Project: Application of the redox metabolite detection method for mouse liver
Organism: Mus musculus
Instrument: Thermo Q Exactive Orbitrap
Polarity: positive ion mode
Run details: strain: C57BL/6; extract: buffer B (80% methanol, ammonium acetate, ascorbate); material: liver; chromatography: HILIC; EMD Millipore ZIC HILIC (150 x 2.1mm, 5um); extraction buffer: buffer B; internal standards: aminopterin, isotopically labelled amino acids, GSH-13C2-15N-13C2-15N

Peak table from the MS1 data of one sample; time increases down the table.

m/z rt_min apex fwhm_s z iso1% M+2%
124.041 12.10 2.1e4 18 - - -
291.253 12.10 1.9e4 13 - - -
186.912 12.13 5.4e4 118 - - -
139.018 12.17 1.5e5 55 - - -
179.156 12.17 8.0e4 145 - - -
465.377 12.17 3.7e4 20 - - -
758.219 12.17 2.9e4 11 - - -
116.107 12.17 2.8e4 15 - - -
304.937 12.17 2.6e4 20 - - -
212.986 12.17 2.3e4 9 - - -
280.162 12.17 2.1e4 11 - - -
405.300 12.17 2.0e4 22 - - -
606.085 12.21 7.0e4 18 - - -
464.081 12.21 5.6e4 15 - - -
209.154 12.21 4.3e4 136 - - -
138.091 12.21 3.2e4 72 - - -
236.113 12.21 3.1e4 61 - - -
157.122 12.21 2.8e4 33 - - -
195.974 12.21 2.8e4 33 - - -
177.160 12.24 4.2e4 11 - - -
153.091 12.24 3.8e4 57 - - -
628.066 12.24 3.6e4 13 - - -
464.144 12.24 2.5e4 15 - - -
191.128 12.24 2.4e4 31 - - -
399.144 12.24 2.4e4 9 - - -
125.038 12.24 2.4e4 35 - - -
185.154 12.24 2.3e4 28 - - -
220.925 12.28 4.6e4 74 - - -
493.350 12.28 3.6e4 103 - - -
176.136 12.28 3.3e4 20 - - -
166.107 12.28 2.8e4 9 - - -
99.080 12.28 2.7e4 11 - - -
437.345 12.28 2.6e4 24 - - -
142.086 12.28 2.6e4 13 - - -
214.180 12.28 2.4e4 48 - - -
171.959 12.28 2.2e4 20 - - -
226.904 12.31 2.8e4 33 - - -
173.154 12.31 2.6e4 13 - - -
128.071 12.31 2.4e4 39 - - -
124.041 12.31 2.2e4 15 - - -
237.170 12.31 2.1e4 9 - - -
164.930 12.35 1.6e5 116 - - -
204.087 12.35 4.4e4 151 - - -
140.959 12.35 3.5e4 18 - - -
211.169 12.35 3.0e4 11 - - -
685.201 12.35 2.9e4 9 - - -
168.138 12.35 2.5e4 9 - - -
139.075 12.35 2.4e4 11 - - -
197.017 12.35 2.2e4 22 - - -
212.986 12.35 2.1e4 13 - - -
327.078 12.39 4.4e4 66 - - -
100.024 12.39 3.6e4 33 - - -
186.185 12.39 3.4e4 55 - - -
226.937 12.39 3.2e4 53 - - -
421.321 12.39 3.1e4 31 - - -
168.123 12.39 3.1e4 18 - - -
72.081 12.39 2.6e4 15 - - -
468.389 12.39 2.5e4 11 - - -
357.283 12.39 2.1e4 22 - - -
170.926 12.39 2.1e4 9 - - -
316.188 12.42 5.1e4 46 - - -
206.067 12.42 3.6e4 70 - - -
362.211 12.42 2.6e4 24 - - -
244.191 12.42 2.6e4 42 - - -
166.098 12.42 2.6e4 11 - - -
261.121 12.42 2.3e4 13 - - -
526.431 12.46 4.0e4 22 - - -
145.170 12.46 3.9e4 83 - - -
557.246 12.46 3.6e4 28 - - -
233.175 12.46 3.4e4 83 - - -
260.880 12.46 3.1e4 37 - - -
449.366 12.46 2.9e4 35 - - -
143.082 12.46 2.5e4 13 - - -
211.952 12.46 2.4e4 18 - - -
336.311 12.46 2.1e4 11 - - -
122.060 12.46 2.0e4 11 - - -
139.018 12.50 1.6e5 20 - - -
239.932 12.50 5.7e4 72 - - -
476.394 12.50 4.4e4 57 - - -
174.992 12.50 3.7e4 72 - - -
112.087 12.50 3.2e4 18 - - -
166.107 12.50 2.8e4 37 - - -
180.044 12.50 2.7e4 9 - - -
180.159 12.50 2.6e4 13 - - -
176.924 12.50 2.2e4 9 - - -
239.128 12.50 2.2e4 11 - - -
710.077 12.53 5.1e4 15 - - -
532.385 12.53 5.0e4 99 - - -
221.111 12.53 4.7e4 64 - - -
131.162 12.53 4.0e4 254 - - -
117.139 12.53 3.6e4 33 - - -
664.462 12.53 3.4e4 22 - - -
148.025 12.53 2.9e4 15 - - -
424.363 12.53 2.9e4 44 - - -
116.107 12.53 2.9e4 24 - - -
226.097 12.53 2.8e4 28 - - -
184.181 12.53 2.7e4 18 - - -
230.140 12.53 2.5e4 11 - - -
177.141 12.57 1.7e5 18 - - -
177.161 12.57 4.9e4 15 - - -
